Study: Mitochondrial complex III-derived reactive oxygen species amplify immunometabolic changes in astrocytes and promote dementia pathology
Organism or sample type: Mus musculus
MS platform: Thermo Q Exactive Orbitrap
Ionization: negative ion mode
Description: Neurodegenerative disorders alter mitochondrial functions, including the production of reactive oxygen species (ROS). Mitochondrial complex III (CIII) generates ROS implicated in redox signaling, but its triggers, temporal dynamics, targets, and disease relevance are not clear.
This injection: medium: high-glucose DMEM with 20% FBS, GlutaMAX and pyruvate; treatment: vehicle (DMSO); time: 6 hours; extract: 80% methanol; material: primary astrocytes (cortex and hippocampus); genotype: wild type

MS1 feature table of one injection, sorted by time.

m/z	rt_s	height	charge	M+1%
150.002	763	3.1e4	-	-
387.092	764	2.6e5	-	-
534.804	764	2.0e5	-	-
95.025	764	1.0e5	-	-
242.080	764	9.1e4	-	-
215.019	764	8.6e4	-	-
314.880	764	6.4e4	-	-
220.970	764	5.9e4	-	-
99.045	764	5.6e4	-	-
129.092	764	5.1e4	-	-
135.030	764	4.8e4	-	-
202.932	764	4.8e4	-	-
167.046	764	4.7e4	-	-
904.728	764	4.0e4	-	-
194.901	765	2.8e5	-	-
560.139	765	2.0e5	1	33
172.025	765	1.8e5	-	-
120.038	765	1.7e5	-	-
96.943	765	1.6e5	-	-
279.566	765	1.5e5	-	-
159.066	765	8.0e4	-	-
207.014	765	7.5e4	-	-
127.051	765	7.3e4	-	-
136.991	765	6.3e4	-	-
152.046	765	5.6e4	-	-
155.021	765	5.5e4	-	-
179.046	765	5.4e4	-	-
271.105	765	4.3e4	-	-
170.021	765	4.1e4	-	-
108.045	765	3.5e4	-	-
137.035	766	1.8e5	-	-
141.019	766	1.1e5	-	-
123.056	766	9.7e4	-	-
233.154	766	6.6e4	-	-
161.035	766	4.6e4	-	-
149.061	766	4.3e4	-	-
165.067	766	3.9e4	-	-
193.953	768	2.5e5	-	-
241.059	768	2.2e5	-	-
322.114	768	2.0e5	-	-
420.091	768	1.0e5	-	-
171.030	768	7.6e4	-	-
100.040	768	6.4e4	-	-
153.019	768	6.4e4	-	-
182.046	768	5.6e4	-	-
179.035	768	4.7e4	-	-
512.862	768	4.5e4	-	-
169.062	768	4.1e4	-	-
123.028	768	3.6e4	-	-
242.991	769	4.2e5	-	-
113.024	769	3.6e5	-	-
261.001	769	1.8e5	-	-
608.837	769	1.4e5	-	-
103.004	769	1.1e5	-	-
428.855	769	8.7e4	-	-
115.076	769	8.6e4	-	-
254.991	769	6.0e4	-	-
168.030	769	5.5e4	-	-
339.036	769	5.0e4	-	-
162.031	769	4.1e4	-	-
203.056	769	4.1e4	-	-
134.036	769	3.8e4	-	-
173.009	769	3.6e4	-	-
176.999	769	3.6e4	-	-
364.944	769	3.5e4	-	-
121.040	769	3.3e4	-	-
156.912	770	2.1e5	-	-
95.976	770	1.6e5	-	-
137.986	770	7.7e4	-	-
156.066	770	7.0e4	-	-
139.938	770	5.5e4	-	-
197.012	770	5.4e4	-	-
179.884	770	4.9e4	-	-
159.102	770	3.6e4	-	-
92.025	770	3.3e4	-	-
178.884	771	4.5e5	-	-
137.940	771	3.2e5	-	-
198.893	771	1.6e5	-	-
210.007	771	1.1e5	-	-
138.031	771	8.0e4	-	-
135.971	771	5.5e4	-	-
284.947	771	4.7e4	-	-
150.019	771	4.4e4	-	-
180.066	771	3.5e4	-	-
172.098	771	3.5e4	-	-
180.030	771	3.4e4	-	-
268.988	772	9.4e4	-	-
123.902	772	6.9e4	-	-
227.201	772	5.5e4	-	-
166.018	772	4.9e4	-	-
163.015	772	4.6e4	-	-
142.014	772	4.6e4	-	-
804.784	772	4.4e4	-	-
166.014	772	3.3e4	-	-
510.859	774	3.3e5	-	-
538.818	774	7.4e4	-	-
458.852	774	6.4e4	-	-
296.894	774	5.3e4	-	-
728.788	774	5.0e4	-	-
145.025	774	4.3e4	-	-
